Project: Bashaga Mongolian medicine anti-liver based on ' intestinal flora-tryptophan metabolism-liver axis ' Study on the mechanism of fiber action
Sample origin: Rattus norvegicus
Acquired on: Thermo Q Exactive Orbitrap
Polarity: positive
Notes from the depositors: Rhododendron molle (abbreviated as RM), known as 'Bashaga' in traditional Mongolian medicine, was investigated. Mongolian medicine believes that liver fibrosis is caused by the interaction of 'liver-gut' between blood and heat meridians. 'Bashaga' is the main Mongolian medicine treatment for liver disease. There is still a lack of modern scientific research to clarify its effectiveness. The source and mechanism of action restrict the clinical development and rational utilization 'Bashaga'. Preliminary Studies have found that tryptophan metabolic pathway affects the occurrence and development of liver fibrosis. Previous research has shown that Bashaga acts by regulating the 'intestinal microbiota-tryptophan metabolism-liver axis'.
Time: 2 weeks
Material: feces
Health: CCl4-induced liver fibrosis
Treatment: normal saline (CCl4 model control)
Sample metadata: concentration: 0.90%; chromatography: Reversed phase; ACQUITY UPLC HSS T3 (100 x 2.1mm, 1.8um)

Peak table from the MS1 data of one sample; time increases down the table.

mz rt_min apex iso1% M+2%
276.897 0.07 3.1e6 - -
146.165 1.01 3.1e7 8 -
232.923 1.01 7.4e6 16 -
255.939 1.01 5.6e6 15 15
129.139 1.01 4.9e6 9 -
112.113 1.01 3.6e6 6 -
273.950 1.01 3.2e6 16 -
250.934 1.01 3.1e6 - -
141.051 1.01 2.6e6 8 -
128.020 1.04 4.4e8 3 15
110.009 1.04 2.6e8 3 14
218.984 1.04 1.7e8 25 28
242.000 1.04 9.5e7 24 28
151.035 1.04 8.1e7 4 14
129.020 1.04 5.6e7 8 3
200.973 1.04 5.0e7 24 25
216.951 1.04 4.5e7 11 14
105.004 1.04 3.6e7 14 15
125.987 1.04 3.3e7 4 1
146.030 1.04 3.3e7 3 16
100.025 1.04 3.3e7 3 19
111.010 1.04 3.1e7 7 3
234.961 1.04 2.4e7 13 16
223.989 1.04 1.7e7 21 26
143.997 1.04 1.1e7 4 -
286.959 1.04 9.5e6 - -
198.940 1.04 8.5e6 15 17
152.036 1.04 8.3e6 13 8
132.998 1.04 7.9e6 14 16
118.035 1.04 7.2e6 14 17
102.971 1.04 7.2e6 - -
257.977 1.04 6.9e6 11 20
239.967 1.04 6.7e6 13 17
400.939 1.04 6.5e6 - -
265.016 1.04 5.6e6 30 22
169.046 1.04 5.0e6 - -
190.989 1.04 4.7e6 - -
101.026 1.04 4.7e6 - -
182.962 1.04 4.5e6 - -
147.031 1.04 4.0e6 12 28
402.936 1.04 3.9e6 - -
222.979 1.04 3.9e6 - -
268.948 1.04 3.9e6 - -
156.014 1.04 3.8e6 - -
287.959 1.04 3.5e6 - -
288.956 1.04 3.5e6 - -
114.988 1.04 3.3e6 - -
401.940 1.04 3.2e6 - -
123.014 1.04 3.2e6 8 22
147.025 1.04 3.1e6 - -
214.918 1.04 3.1e6 - -
232.928 1.04 3.1e6 - -
261.006 1.04 2.9e6 - -
302.936 1.04 2.9e6 - -
398.906 1.04 2.5e6 34 -
284.926 1.04 2.4e6 - -
416.917 1.04 2.4e6 - -
126.103 1.08 2.6e6 - -
147.113 1.11 1.7e7 6 -
130.087 1.11 1.0e7 - -
168.077 1.14 3.9e6 6 -
189.160 1.18 1.9e7 9 -
188.176 1.18 1.2e7 10 -
209.129 1.18 3.4e6 - -
156.077 1.18 3.1e6 6 -
171.149 1.18 2.9e6 - -
175.119 1.22 1.5e7 7 -
104.108 1.25 1.7e7 5 -
134.045 1.25 2.6e6 - -
203.053 1.29 1.1e7 - -
319.162 1.29 9.4e6 13 -
120.066 1.29 8.5e6 4 -
269.161 1.29 7.6e6 13 -
164.128 1.29 6.3e6 7 -
205.155 1.29 6.1e6 11 -
219.027 1.29 4.6e6 - -
249.046 1.29 2.8e6 - -
189.135 1.29 2.6e6 - -
148.061 1.32 8.1e7 5 1
130.050 1.32 2.9e7 5 -
159.077 1.32 2.2e7 5 -
176.103 1.32 1.9e7 6 16
280.996 1.32 9.5e6 6 8
204.087 1.32 7.4e6 - -
288.228 1.32 6.5e6 - -
270.967 1.32 5.4e6 - -
451.030 1.32 5.1e6 - -
399.145 1.32 4.8e6 - -
164.092 1.32 4.7e6 - -
381.080 1.32 4.7e6 18 -
102.056 1.32 4.3e6 - -
132.113 1.32 3.9e6 - -
115.087 1.32 3.4e6 - -
206.103 1.32 3.3e6 - -
289.151 1.32 2.7e6 - -
249.127 1.32 2.7e6 25 7
258.110 1.32 2.7e6 - -
198.098 1.32 2.6e6 - -
260.197 1.32 2.4e6 - -
246.182 1.36 1.8e7 12 -
118.087 1.36 8.2e6 - -
160.097 1.36 8.1e6 - -
148.097 1.36 7.9e6 - -
174.969 1.36 4.2e6 - -
162.113 1.39 2.6e7 8 -
250.985 1.39 5.4e6 - -
202.192 1.39 4.8e6 - -
365.106 1.42 3.7e6 - -
192.980 1.42 3.6e6 - -
132.102 1.46 1.8e8 6 -
116.071 1.46 3.2e7 5 -
146.118 1.46 2.1e7 8 -
225.124 1.46 1.0e7 - -
360.150 1.46 6.1e6 13 -
443.049 1.46 5.8e6 15 7
175.072 1.46 4.9e6 - -
325.113 1.46 4.8e6 14 -
370.083 1.46 3.8e6 - -
186.076 1.46 3.1e6 - -
145.050 1.46 2.9e6 - -
161.092 1.46 2.6e6 - -
138.055 1.49 9.8e6 6 -
148.133 1.53 3.4e8 - -
151.626 1.53 5.2e7 - -
144.102 1.53 2.3e7 - -
141.066 1.53 2.3e7 - -
176.092 1.53 6.2e6 - -
160.133 1.53 5.3e6 8 -
203.151 1.53 5.0e6 - -
189.124 1.53 3.8e6 - -
233.113 1.53 2.9e6 - -
255.134 1.53 2.8e6 14 -
128.951 1.67 3.0e6 - -
141.959 1.85 6.8e7 3 3
159.969 1.85 3.1e7 3 7
113.964 1.85 2.2e7 - -
139.964 1.85 4.1e6 - -
131.975 1.85 3.6e6 2 -
200.973 1.85 2.9e6 - -
212.103 1.92 6.8e6 8 -
128.951 1.92 2.5e6 - -
118.087 2.00 1.4e7 5 -
160.133 2.10 9.2e6 7 -
136.062 2.14 9.4e7 5 -
141.066 2.14 2.3e7 7 1
123.056 2.14 8.0e6 7 -
245.150 2.14 6.1e6 - -
186.088 2.14 5.3e6 - -
212.960 2.14 4.8e6 - -
130.087 2.14 4.6e6 7 -
231.171 2.14 3.5e6 - -
112.051 2.14 2.8e6 - -
203.139 2.14 2.6e6 10 -
264.144 2.14 2.6e6 13 -
113.035 2.17 1.9e7 5 -
238.155 2.17 2.6e6 14 -
155.082 2.21 2.0e7 8 1
150.059 2.21 1.6e7 5 71
137.071 2.21 6.3e6 7 -
133.032 2.21 5.5e6 5 4
124.040 2.24 8.5e7 7 -
139.050 2.24 1.5e7 7 1
158.962 2.31 2.5e6 - -
145.134 2.35 5.8e6 7 -
128.951 2.35 2.8e6 - -
137.046 2.46 1.2e8 - -
160.133 2.46 6.3e7 - -
153.041 2.46 3.3e7 - -
166.073 2.46 2.2e7 - -
271.140 2.46 1.3e7 13 8
230.187 2.46 9.3e6 - -
259.129 2.46 9.1e6 - -
170.081 2.46 8.6e6 - -
176.128 2.46 5.5e6 - -
299.160 2.46 3.7e6 - -
250.155 2.46 3.6e6 - -
255.134 2.46 3.4e6 - -
156.066 2.46 3.1e6 - -
152.071 2.46 3.1e6 - -
188.092 2.46 2.6e6 - -
247.129 2.46 2.6e6 - -
204.135 2.49 2.3e7 9 -
182.082 2.49 1.8e7 9 -
268.104 2.49 4.9e6 - -
274.104 2.49 2.4e6 - -
196.097 2.53 3.0e7 11 -
267.134 2.53 1.2e7 13 -
245.161 2.53 9.7e6 11 -
136.076 2.53 7.2e6 9 -
152.057 2.53 6.9e6 - -
174.124 2.53 6.7e6 - -
276.108 2.53 6.0e6 14 -
165.055 2.53 5.5e6 - -
136.062 2.53 4.2e6 - -
252.109 2.53 2.6e6 - -
132.102 2.56 8.3e7 7 -
434.190 2.56 9.5e6 - -
184.061 2.56 9.2e6 8 -
144.066 2.56 6.1e6 - -
209.129 2.56 4.4e6 9 -
261.145 2.56 2.9e6 - -
239.139 2.56 2.4e6 - -
150.092 2.60 9.4e6 11 -
513.308 2.60 4.0e6 28 -
166.050 2.60 3.1e6 - -
180.102 2.60 2.7e6 - -
362.160 2.60 2.6e6 - -
174.149 2.63 6.7e6 9 -
127.051 2.63 3.6e6 - -
297.145 2.63 3.5e6 12 -
113.964 2.67 2.3e7 - -
167.057 2.67 6.2e6 - -
158.082 2.70 1.2e7 8 -
226.108 2.70 9.4e6 11 -
120.081 2.74 4.5e7 9 -
166.087 2.74 4.4e7 9 -
220.118 2.74 1.1e7 9 -
223.145 2.74 4.6e6 12 -
228.051 2.74 3.5e6 - -
267.171 2.77 1.9e7 - -
229.155 2.77 4.0e6 10 -
346.165 2.77 3.9e6 - -
128.144 2.77 3.0e6 - -
295.166 2.85 1.1e7 17 -
271.166 2.85 1.1e7 13 -
541.340 2.85 7.0e6 - -
208.061 2.85 7.0e6 - -
261.145 2.85 3.0e6 - -
188.071 2.88 1.2e7 10 -
205.098 2.88 4.2e6 10 -
231.171 2.88 3.6e6 11 -
325.176 2.92 6.1e6 15 -
154.991 2.95 2.8e7 4 -
182.986 2.95 7.1e6 6 -
310.148 2.95 4.3e6 - -
197.129 2.95 3.3e6 - -
495.298 2.99 1.0e7 - -
330.120 2.99 5.4e6 - -
393.152 2.99 2.6e6 - -
122.097 3.06 2.4e7 9 -
258.207 3.06 9.3e6 16 -
245.186 3.06 2.7e6 16 -
275.139 3.06 2.4e6 - -
208.061 3.10 8.5e7 11 -
162.055 3.10 8.2e7 10 -
190.050 3.10 1.7e7 11 -
172.520 3.10 8.2e6 - -
303.006 3.10 5.1e6 14 -
231.113 3.10 3.9e6 18 -
230.043 3.10 3.7e6 - -
134.060 3.10 2.8e6 - -
130.159 3.17 2.9e8 0 -
131.163 3.17 2.5e7 3 -
269.175 3.17 8.5e6 11 -
439.187 3.17 3.6e6 27 -
306.191 3.20 4.9e6 - -
223.170 3.20 3.9e6 - -
253.180 3.20 3.1e6 - -
149.024 3.24 8.1e6 8 -
235.170 3.24 6.5e6 - -
179.071 3.24 3.4e6 - -
326.105 3.24 3.2e6 - -
135.117 3.27 9.1e6 11 -
227.128 3.27 6.0e6 13 -
195.138 3.27 5.1e6 - -
437.171 3.27 3.8e6 - -
213.149 3.27 3.6e6 - -
365.233 3.27 3.5e6 23 -
340.085 3.27 3.5e6 - -
163.112 3.27 3.5e6 13 -
191.107 3.27 3.5e6 16 -
209.118 3.27 3.3e6 11 -
121.102 3.27 2.8e6 - -
118.066 3.27 2.7e6 - -
192.066 3.31 2.0e7 11 -
198.128 3.31 7.5e6 - -
340.260 3.31 4.2e6 39 -
193.123 3.31 3.8e6 12 -
468.308 3.31 3.2e6 23 -
242.154 3.31 3.0e6 17 -
146.060 3.34 2.0e7 10 -
453.344 3.34 9.3e6 53 -
396.802 3.34 7.9e6 48 -
814.578 3.34 4.2e6 53 -
395.291 3.34 4.0e6 25 -
905.680 3.34 2.9e6 53 -
927.663 3.34 2.7e6 - -
174.055 3.34 2.6e6 - -
793.599 3.34 2.5e6 - -
211.133 3.38 3.1e6 - -
593.334 3.42 6.9e6 36 -
364.233 3.42 6.8e6 - -
651.303 3.42 4.5e6 42 -
164.071 3.42 4.0e6 19 -
267.159 3.42 3.7e6 19 -
249.149 3.42 3.6e6 14 -
203.143 3.42 3.6e6 - -
159.117 3.42 2.9e6 - -
452.312 3.49 2.4e6 29 -
177.055 3.52 4.7e6 - -
110.021 3.56 2.8e7 - -
111.021 3.56 6.5e6 - -
102.034 3.56 5.7e6 - -
445.234 3.56 5.1e6 - -
197.081 3.56 3.0e6 - -
179.071 3.59 5.8e6 9 -
172.206 3.59 5.5e6 - -
422.275 3.59 4.1e6 21 -
309.206 3.59 3.0e6 18 -
295.097 3.59 2.7e6 - -
381.311 3.63 2.7e7 22 -
373.129 3.63 2.5e7 20 -
408.166 3.63 1.7e7 20 -
391.139 3.63 6.1e6 22 -
413.121 3.63 5.1e6 21 -
233.154 3.63 4.2e6 16 -
244.227 3.63 4.1e6 - -
355.118 3.63 3.9e6 - -
313.107 3.63 3.0e6 22 -
249.112 3.63 2.8e6 - -
369.226 3.63 2.5e6 - -
401.338 3.66 7.6e6 23 -
393.275 3.66 4.4e6 - -
421.150 3.66 3.6e6 18 -
417.333 3.66 3.1e6 27 -
443.132 3.66 3.0e6 - -
377.280 3.70 7.3e6 26 -
441.202 3.70 6.0e6 34 -
345.170 3.74 2.7e6 - -
148.076 3.77 1.2e7 - -
222.113 3.77 6.2e6 12 -
137.060 3.77 4.3e6 - -
163.076 3.77 3.3e6 10 -
395.291 3.81 4.0e7 22 -
399.322 3.81 7.2e6 23 -
167.071 3.84 6.1e6 9 -
252.123 3.84 3.3e6 15 -
193.086 3.84 2.9e6 - -
327.232 3.84 2.8e6 22 -
211.097 3.84 2.5e6 - -
379.296 3.88 1.3e8 23 -
383.327 3.88 2.1e7 23 -
285.076 3.88 1.7e7 - -
365.317 3.88 5.2e6 - -
345.243 3.88 2.6e6 23 -
361.285 3.91 4.9e6 24 -
359.327 3.91 4.4e6 23 -
351.253 3.91 2.4e6 - -
435.444 3.95 5.9e6 - -
200.250 3.95 4.0e6 - -
200.226 3.95 3.5e6 - -
200.223 3.95 2.6e6 - -
200.238 3.99 1.7e9 14 1
462.463 3.99 7.8e6 - -
389.269 3.99 5.2e6 28 -
371.258 3.99 4.3e6 24 -
249.112 3.99 3.4e6 17 -
110.021 4.02 1.1e7 - -
311.222 4.02 7.6e6 16 -
363.301 4.02 2.4e6 24 -
307.202 4.06 1.9e7 20 -
293.211 4.06 6.2e6 21 -
113.964 4.06 4.4e6 - -
369.225 4.06 3.2e6 - -
329.184 4.06 2.9e6 - -
275.201 4.06 2.7e6 24 -
401.338 4.06 2.5e6 22 -
130.065 4.10 2.7e6 - -
190.086 4.10 2.6e6 - -
381.311 4.13 2.5e7 22 -
385.343 4.17 1.3e7 22 -
297.243 4.17 2.7e6 - -
333.243 4.20 7.1e6 21 -
331.081 4.24 3.7e6 18 -
373.274 4.31 2.8e7 25 3
355.263 4.31 1.9e7 25 -
359.186 4.31 4.6e6 25 -
391.285 4.31 2.6e6 24 -
249.185 4.31 2.6e6 17 -
365.317 4.31 2.4e6 21 -
377.196 4.31 2.4e6 - -
274.274 4.35 1.7e7 14 -
383.327 4.35 2.4e6 27 -
177.055 4.39 4.6e6 - -
228.269 4.42 1.1e7 17 -
318.300 4.42 2.9e6 19 -
261.149 4.42 2.5e6 17 -
279.232 4.49 6.0e6 16 -
167.143 4.49 4.7e6 - -
185.154 4.49 3.9e6 - -
209.154 4.49 3.6e6 - -
149.133 4.49 2.5e6 - -
329.248 4.53 9.2e6 23 -
482.330 4.53 7.3e6 30 -
297.243 4.53 5.4e6 20 -
355.246 4.53 4.2e6 20 -
387.358 4.56 3.8e6 - -
480.315 4.60 3.7e6 31 -
391.284 4.64 1.0e7 24 -
373.274 4.64 9.0e6 24 3
